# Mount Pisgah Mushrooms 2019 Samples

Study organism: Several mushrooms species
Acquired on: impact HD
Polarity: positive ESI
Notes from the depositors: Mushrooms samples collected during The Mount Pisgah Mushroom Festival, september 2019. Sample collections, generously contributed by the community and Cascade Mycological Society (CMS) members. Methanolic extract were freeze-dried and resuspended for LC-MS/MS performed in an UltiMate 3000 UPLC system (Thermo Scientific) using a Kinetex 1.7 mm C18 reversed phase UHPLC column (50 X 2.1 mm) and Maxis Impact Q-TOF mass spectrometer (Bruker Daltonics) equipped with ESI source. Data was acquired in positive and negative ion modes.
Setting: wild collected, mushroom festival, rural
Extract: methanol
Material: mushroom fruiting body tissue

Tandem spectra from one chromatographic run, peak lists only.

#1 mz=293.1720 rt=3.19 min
86.066,8;
103.026,9;
120.054,100;
121.057,9;
136.037,38;
137.039,3;
146.093,9;
293.168,3

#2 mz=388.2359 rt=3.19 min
86.066,100;
102.026,21;
120.055,24;
146.094,54;
184.053,44;
197.109,60;
199.161,13;
215.121,57;
245.067,22;
257.134,44

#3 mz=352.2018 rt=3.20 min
86.066,2;
120.054,8;
274.166,2;
292.178,100;
293.181,17;
294.184,2;
306.194,3;
334.190,6;
352.202,16

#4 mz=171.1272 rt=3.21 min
72.012,100;
83.053,11;
89.041,22;
109.072,3;
121.993,5;
171.127,23

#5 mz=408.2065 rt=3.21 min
70.033,9;
86.066,25;
120.054,100;
136.050,35;
141.078,9;
156.079,27;
175.066,14;
180.081,30;
201.104,65;
263.123,46

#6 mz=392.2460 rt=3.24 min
86.066,49;
120.054,100;
180.080,16;
184.052,39;
186.050,15;
187.124,18;
201.074,11;
233.147,17;
245.068,15;
277.140,26

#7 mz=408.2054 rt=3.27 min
86.066,28;
120.054,100;
130.039,28;
146.093,31;
172.055,16;
175.065,35;
190.066,23;
217.080,14;
235.090,96;
292.178,17

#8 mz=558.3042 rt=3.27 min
143.003,27;
201.073,14;
202.081,100;
203.083,12;
243.154,11;
245.067,37;
246.074,85;
247.077,11;
367.238,8;
512.313,13

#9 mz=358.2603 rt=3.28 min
72.048,19;
86.066,100;
87.069,5;
146.094,47;
183.091,6;
185.144,61;
186.147,6;
213.141,9;
245.169,9;
259.186,4

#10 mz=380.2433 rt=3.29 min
136.037,6;
184.052,5;
272.149,15;
290.163,5;
304.179,13;
318.157,7;
332.174,23;
360.171,25;
378.188,20;
380.243,100

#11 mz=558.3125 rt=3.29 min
86.066,36;
143.002,52;
146.094,59;
185.144,81;
201.074,33;
202.081,92;
213.141,75;
245.067,100;
246.074,88;
512.312,72

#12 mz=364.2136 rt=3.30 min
86.065,10;
105.042,10;
120.054,100;
121.057,10;
136.036,15;
146.093,25;
191.097,17;
292.176,9;
304.177,25;
362.211,7

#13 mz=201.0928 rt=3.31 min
67.020,8;
71.017,10;
81.038,14;
91.024,21;
93.040,27;
95.056,100;
109.074,16;
119.058,13;
137.072,9;
154.137,7

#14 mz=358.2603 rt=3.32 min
72.048,28;
86.066,100;
143.003,10;
146.093,72;
185.145,84;
186.146,9;
202.081,11;
213.141,11;
245.170,7;
259.186,21

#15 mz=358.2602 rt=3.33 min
72.048,28;
86.066,100;
87.070,5;
146.093,57;
147.096,4;
185.144,86;
186.147,7;
213.141,12;
245.170,11

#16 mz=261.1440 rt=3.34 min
86.066,9;
91.023,7;
103.025,10;
105.042,13;
114.063,8;
120.054,100;
127.006,13;
132.058,7;
186.086,6;
188.123,21

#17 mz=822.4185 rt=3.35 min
86.065,17;
465.293,23;
477.303,12;
781.911,12;
790.422,40;
790.922,34;
791.418,14;
813.893,11;
820.447,14;
822.420,100

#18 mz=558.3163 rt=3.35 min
124.990,6;
143.003,29;
201.074,8;
202.081,100;
203.084,12;
204.079,5;
245.067,16;
246.074,85;
247.077,8;
512.310,6

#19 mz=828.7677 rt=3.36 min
727.073,4;
743.446,4;
797.426,4;
797.929,5;
798.426,4;
807.100,26;
807.434,31;
807.767,22;
808.104,13;
828.768,100

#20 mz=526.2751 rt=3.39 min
86.066,24;
146.093,23;
229.127,100;
275.187,50;
309.097,23;
349.225,27;
351.243,29;
352.143,24;
367.239,27;
524.220,22

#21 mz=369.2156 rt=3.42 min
81.039,3;
86.066,28;
107.059,3;
146.092,8;
159.095,3;
199.161,16;
227.159,4;
259.187,3;
367.201,6;
369.215,100

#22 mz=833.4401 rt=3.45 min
731.748,3;
732.075,4;
757.462,4;
811.772,30;
812.106,31;
812.440,25;
812.777,14;
813.107,5;
813.448,3;
833.440,100

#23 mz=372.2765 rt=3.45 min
86.066,100;
105.040,9;
136.038,7;
146.094,55;
184.053,6;
199.161,55;
201.107,7;
259.187,15;
369.216,9;
370.216,22

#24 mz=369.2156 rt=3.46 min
86.066,66;
145.077,5;
146.093,23;
199.161,33;
208.078,47;
209.096,7;
227.160,5;
259.186,8;
367.200,17;
369.215,100

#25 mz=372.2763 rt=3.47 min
86.066,100;
87.069,7;
146.094,34;
147.095,4;
197.109,4;
199.089,3;
199.161,54;
200.165,5;
227.157,6;
259.185,9

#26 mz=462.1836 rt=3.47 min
86.066,5;
120.054,4;
136.037,6;
173.108,4;
180.081,3;
184.053,3;
290.162,100;
291.166,21;
388.143,4;
462.184,5

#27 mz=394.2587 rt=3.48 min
72.049,5;
86.067,3;
120.054,41;
136.036,4;
146.094,6;
184.052,2;
219.131,10;
376.203,3;
392.207,37;
394.259,100

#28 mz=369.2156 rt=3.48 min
84.013,7;
86.066,100;
129.040,9;
146.093,33;
197.109,26;
199.161,38;
259.186,6;
307.197,9;
367.200,6;
369.216,24

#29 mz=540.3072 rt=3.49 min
141.995,8;
143.003,8;
186.049,10;
201.074,29;
202.081,17;
245.066,100;
246.072,26;
437.241,13;
494.300,7;
496.317,10

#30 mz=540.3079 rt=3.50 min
141.995,8;
143.003,6;
186.049,12;
201.074,27;
202.080,12;
245.067,100;
246.072,23;
247.063,5;
437.241,7;
496.318,7

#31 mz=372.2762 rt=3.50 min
84.015,4;
86.066,100;
87.070,5;
146.093,54;
147.094,5;
197.109,5;
199.161,61;
227.159,8;
259.188,14;
370.222,4

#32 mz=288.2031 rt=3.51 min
84.998,100;
86.002,4;
127.086,3;
131.059,2;
144.078,16;
229.125,11;
288.203,18

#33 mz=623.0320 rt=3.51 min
393.963,15;
394.259,11;
413.970,12;
455.984,12;
475.989,18;
477.985,33;
540.004,83;
541.007,10;
558.016,25;
623.032,100

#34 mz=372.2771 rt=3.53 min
86.066,100;
105.041,11;
146.094,64;
147.095,9;
157.078,8;
197.108,16;
199.088,10;
199.161,34;
259.186,9;
267.059,9

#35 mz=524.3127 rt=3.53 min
127.007,24;
185.078,100;
186.085,45;
230.079,32;
403.233,20;
419.229,7;
421.246,10;
478.304,7;
480.320,19;
481.324,7

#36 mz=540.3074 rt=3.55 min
141.995,7;
143.003,2;
186.049,13;
201.074,24;
202.080,7;
245.067,100;
246.071,19;
247.065,5;
435.226,3;
494.299,3

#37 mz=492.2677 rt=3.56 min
109.073,19;
120.054,19;
149.109,17;
180.079,16;
199.058,24;
277.203,52;
333.228,16;
351.243,100;
352.245,23;
381.154,16

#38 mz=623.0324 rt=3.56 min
331.943,10;
393.963,19;
413.971,10;
415.967,11;
455.982,15;
475.989,18;
477.985,31;
540.003,88;
558.016,29;
623.031,100

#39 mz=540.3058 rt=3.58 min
141.996,9;
143.002,3;
186.049,12;
201.074,26;
202.080,6;
229.127,3;
245.067,100;
246.071,18;
247.066,5;
494.299,3

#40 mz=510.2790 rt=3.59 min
175.127,12;
193.139,18;
259.191,24;
277.201,45;
320.246,15;
333.233,31;
351.243,100;
352.248,25;
431.213,14;
474.257,12

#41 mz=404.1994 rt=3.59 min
86.066,26;
120.054,71;
131.024,41;
146.094,13;
188.087,89;
233.148,31;
290.162,20;
386.188,100;
387.191,27;
404.199,38

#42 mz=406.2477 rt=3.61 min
86.066,10;
103.026,6;
120.054,25;
131.024,70;
132.027,6;
188.087,100;
189.090,13;
202.103,10;
233.147,7;
386.189,8

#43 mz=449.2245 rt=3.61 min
98.955,27;
107.057,31;
109.073,35;
125.070,22;
136.037,44;
259.190,26;
277.202,78;
351.242,100;
446.269,52;
447.274,23

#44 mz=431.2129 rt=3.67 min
105.041,12;
125.070,20;
133.074,17;
159.094,17;
161.110,21;
175.126,13;
184.053,12;
259.191,16;
428.263,100;
429.266,40

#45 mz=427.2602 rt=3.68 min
125.069,1;
133.075,1;
147.093,1;
159.094,1;
161.111,1;
213.146,1;
225.093,3;
279.199,1;
425.244,12;
427.259,100

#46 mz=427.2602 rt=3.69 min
125.069,1;
147.094,1;
159.093,1;
161.110,2;
184.053,2;
187.127,1;
213.145,2;
269.122,1;
425.243,16;
427.260,100

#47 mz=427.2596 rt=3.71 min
133.074,2;
136.036,3;
147.092,3;
163.018,4;
184.052,4;
259.045,5;
269.119,4;
270.193,3;
425.244,100;
427.259,89

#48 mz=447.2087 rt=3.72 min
95.056,7;
98.955,9;
105.040,14;
136.037,100;
137.039,9;
137.072,7;
147.092,8;
275.186,12;
374.259,9;
432.307,10

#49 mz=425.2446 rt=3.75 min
145.077,4;
309.148,5;
318.268,14;
334.264,9;
338.291,5;
389.345,4;
405.338,5;
406.370,4;
423.230,10;
425.244,100

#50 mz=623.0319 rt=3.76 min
331.942,10;
393.962,22;
413.970,12;
415.963,10;
455.980,16;
475.988,20;
477.984,37;
540.003,89;
558.014,32;
623.031,100

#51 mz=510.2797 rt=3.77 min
109.073,13;
159.094,16;
166.051,48;
229.125,14;
277.202,43;
320.244,14;
333.233,17;
351.243,100;
352.248,17;
508.208,15

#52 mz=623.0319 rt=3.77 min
393.963,15;
413.969,10;
415.965,10;
455.982,14;
475.990,16;
477.987,33;
540.003,84;
541.005,9;
558.015,27;
623.032,100

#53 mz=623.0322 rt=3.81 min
331.943,10;
353.220,11;
393.962,15;
415.967,10;
455.981,14;
475.987,15;
477.986,27;
540.004,83;
558.016,24;
623.032,100

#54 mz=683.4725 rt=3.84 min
351.204,18;
352.208,3;
353.220,100;
354.224,21;
355.224,3

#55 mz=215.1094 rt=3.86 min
67.022,12;
79.024,6;
81.039,13;
91.025,41;
93.040,35;
95.056,100;
96.059,8;
109.074,60;
119.059,21;
137.071,28

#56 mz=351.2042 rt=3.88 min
79.025,4;
91.023,3;
105.042,8;
109.073,4;
120.054,5;
133.076,4;
147.094,3;
190.139,5;
349.188,12;
351.203,100

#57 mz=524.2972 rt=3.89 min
180.067,11;
241.178,12;
259.190,16;
277.202,29;
333.232,100;
334.235,23;
351.242,67;
352.246,13;
474.257,28;
480.320,12

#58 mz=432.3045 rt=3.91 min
105.042,63;
192.083,19;
216.156,24;
234.168,51;
235.172,10;
262.165,14;
276.182,10;
374.260,7;
414.291,6;
432.305,100

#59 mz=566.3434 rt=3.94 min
86.066,3;
104.079,12;
124.973,4;
184.053,100;
185.056,8;
516.304,13;
517.310,4;
534.317,5;
548.334,2

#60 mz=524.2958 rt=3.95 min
259.190,32;
273.132,45;
277.203,45;
302.234,16;
333.231,61;
334.235,18;
351.243,100;
352.246,23;
474.256,68;
475.259,18

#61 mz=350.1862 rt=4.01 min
216.157,2;
230.137,4;
244.154,3;
272.150,2;
290.162,41;
291.166,7;
304.178,21;
305.183,4;
332.175,6;
350.186,100

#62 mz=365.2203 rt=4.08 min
105.042,13;
107.058,14;
120.056,14;
137.070,20;
149.072,17;
163.089,11;
175.091,11;
275.187,15;
363.204,43;
365.220,100

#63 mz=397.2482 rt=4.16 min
209.095,1;
211.113,1;
212.145,1;
240.216,1;
333.163,6;
334.170,1;
351.174,11;
352.179,2;
369.186,2;
397.247,100

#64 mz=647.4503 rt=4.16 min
317.197,11;
318.200,2;
333.193,2;
335.209,100;
336.212,20;
337.215,3

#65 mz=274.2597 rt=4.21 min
70.033,3;
88.045,9;
102.063,4;
105.041,2;
106.059,8;
107.058,2;
230.230,3;
256.247,20;
257.250,2;
274.260,100

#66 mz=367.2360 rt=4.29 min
93.041,1;
109.074,1;
119.059,1;
195.078,1;
239.110,1;
277.203,1;
290.163,1;
308.172,3;
365.220,29;
367.236,100

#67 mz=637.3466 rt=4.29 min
155.085,7;
295.141,12;
295.176,8;
308.170,7;
330.156,100;
331.159,15;
333.191,45;
334.192,7;
335.208,15;
367.234,33

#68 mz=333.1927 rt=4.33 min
93.040,11;
95.057,14;
105.041,9;
107.058,7;
135.093,7;
147.095,10;
159.093,12;
317.196,13;
331.216,9;
333.192,100

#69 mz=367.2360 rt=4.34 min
105.041,3;
137.072,2;
145.078,2;
147.093,2;
195.078,5;
365.095,3;
365.220,100;
367.233,15

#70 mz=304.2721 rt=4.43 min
95.057,20;
109.074,12;
238.236,21;
240.254,20;
250.237,25;
256.248,40;
268.249,100;
269.252,14;
286.259,40;
304.273,15

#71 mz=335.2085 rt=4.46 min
81.039,7;
93.042,5;
95.056,8;
105.043,7;
121.075,7;
225.094,6;
317.197,5;
333.162,7;
333.192,16;
335.207,100

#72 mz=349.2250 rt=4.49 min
67.022,5;
93.042,4;
105.042,21;
109.072,6;
147.094,7;
173.112,4;
221.095,4;
277.201,4;
347.238,35;
349.225,100

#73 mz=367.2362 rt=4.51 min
95.054,2;
107.057,3;
121.075,2;
135.054,2;
135.091,2;
147.097,2;
195.079,2;
277.200,2;
365.220,27;
367.237,100

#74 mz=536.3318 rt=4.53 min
104.079,18;
105.042,11;
119.058,11;
122.070,4;
124.974,8;
184.053,100;
185.056,6;
280.249,4;
534.313,6;
536.328,9

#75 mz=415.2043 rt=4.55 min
91.025,4;
107.058,11;
119.059,100;
120.062,12;
133.040,3;
135.055,17

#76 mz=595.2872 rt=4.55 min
81.039,4;
95.056,7;
121.075,4;
135.092,4;
243.195,5;
261.206,7;
335.247,57;
336.251,16;
337.263,100;
338.266,20

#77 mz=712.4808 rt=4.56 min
119.059,9;
280.250,100;
281.252,25;
298.261,14;
337.263,48;
338.267,8;
365.220,20;
367.235,24;
411.267,8;
437.187,10

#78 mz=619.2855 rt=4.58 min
264.994,5;
283.005,100;
284.008,8;
337.263,41;
338.267,12;
339.269,3;
477.986,4;
540.004,11;
558.015,3;
619.285,15

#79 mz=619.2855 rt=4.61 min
264.993,18;
283.005,100;
335.249,19;
337.264,12;
437.200,33;
455.212,14;
477.984,17;
540.003,48;
558.014,13;
617.268,78

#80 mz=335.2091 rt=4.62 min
81.038,5;
95.056,5;
105.042,3;
107.058,4;
120.055,16;
134.072,8;
176.122,100;
177.125,7;
333.191,4;
335.209,54

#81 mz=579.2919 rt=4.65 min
95.056,9;
98.955,19;
109.073,8;
154.987,100;
245.210,11;
263.222,23;
264.225,7;
317.050,7;
337.263,40;
338.267,10

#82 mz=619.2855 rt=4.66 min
176.971,11;
264.994,33;
283.005,66;
337.263,49;
338.266,13;
439.215,50;
440.219,14;
457.227,20;
540.003,31;
619.285,100

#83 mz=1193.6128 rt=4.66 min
154.987,7;
263.222,7;
317.051,6;
335.064,6;
335.248,12;
337.263,100;
338.266,22;
561.280,6;
579.291,12;
580.294,4

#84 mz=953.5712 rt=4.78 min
184.052,26;
335.248,64;
336.251,16;
337.263,100;
338.267,18;
458.262,15;
476.272,67;
477.274,19;
520.335,16;
542.317,15

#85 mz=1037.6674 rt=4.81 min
104.079,11;
184.053,100;
185.056,5;
500.311,3;
518.321,71;
519.324,22;
520.336,37;
521.341,9;
1035.649,4;
1037.665,6

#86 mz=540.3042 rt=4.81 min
86.066,9;
104.079,32;
146.958,73;
184.052,18;
335.246,8;
337.262,39;
481.228,100;
482.232,27;
483.242,33;
540.302,12

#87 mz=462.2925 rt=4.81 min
108.977,5;
126.005,12;
136.975,5;
164.024,10;
165.009,12;
182.037,100;
183.040,7;
337.263,31;
338.266,8;
444.281,6

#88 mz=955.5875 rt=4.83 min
216.045,5;
306.267,5;
335.247,7;
337.263,82;
338.267,18;
460.277,25;
461.280,6;
476.273,11;
478.288,100;
479.291,27

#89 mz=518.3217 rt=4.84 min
86.066,3;
104.079,20;
124.974,4;
184.053,100;
185.056,5;
258.095,2;
337.263,2;
502.325,5;
518.321,5

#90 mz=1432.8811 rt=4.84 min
337.263,24;
338.267,5;
460.278,16;
476.274,13;
478.288,100;
479.292,26;
480.295,6;
520.336,19;
521.340,7;
542.319,6

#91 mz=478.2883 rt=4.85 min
81.039,5;
95.056,9;
109.073,5;
121.074,5;
263.222,7;
306.267,18;
307.270,5;
335.246,4;
337.263,100;
338.266,25

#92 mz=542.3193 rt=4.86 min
86.066,6;
104.079,41;
146.958,22;
184.053,6;
337.263,13;
481.228,6;
483.243,100;
484.247,29;
485.250,4;
542.319,13

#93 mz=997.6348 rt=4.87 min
104.078,14;
184.053,22;
483.243,3;
502.326,5;
518.319,6;
520.336,100;
521.340,26;
522.344,5;
542.318,10;
543.323,3

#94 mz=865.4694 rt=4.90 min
261.206,34;
335.247,100;
336.251,24;
521.432,26;
595.471,71;
596.475,30;
669.510,27;
767.490,86;
768.493,42;
865.469,40

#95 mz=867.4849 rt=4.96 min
154.987,7;
172.999,6;
243.194,5;
245.210,3;
261.206,15;
263.222,8;
335.247,24;
336.250,6;
337.263,100;
338.266,20

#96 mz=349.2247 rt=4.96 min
107.057,2;
117.045,1;
121.078,1;
147.094,1;
149.074,1;
151.091,1;
187.092,2;
317.196,2;
347.211,10;
349.224,100

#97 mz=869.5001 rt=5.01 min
154.987,47;
172.999,16;
245.210,18;
261.206,18;
263.222,56;
264.225,12;
335.247,16;
337.263,100;
338.267,24;
417.233,14

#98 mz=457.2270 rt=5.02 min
120.939,12;
132.078,7;
176.972,8;
194.983,36;
337.263,58;
338.266,12;
377.258,15;
439.216,12;
455.211,8;
457.226,100

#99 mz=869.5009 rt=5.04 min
154.987,46;
173.000,14;
245.210,19;
261.206,11;
263.222,57;
264.225,12;
335.247,10;
337.263,100;
338.267,23;
417.233,15

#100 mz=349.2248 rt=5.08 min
120.055,3;
134.070,1;
147.020,5;
176.122,20;
177.126,2;
221.095,2;
237.130,1;
239.108,13;
347.209,7;
349.225,100
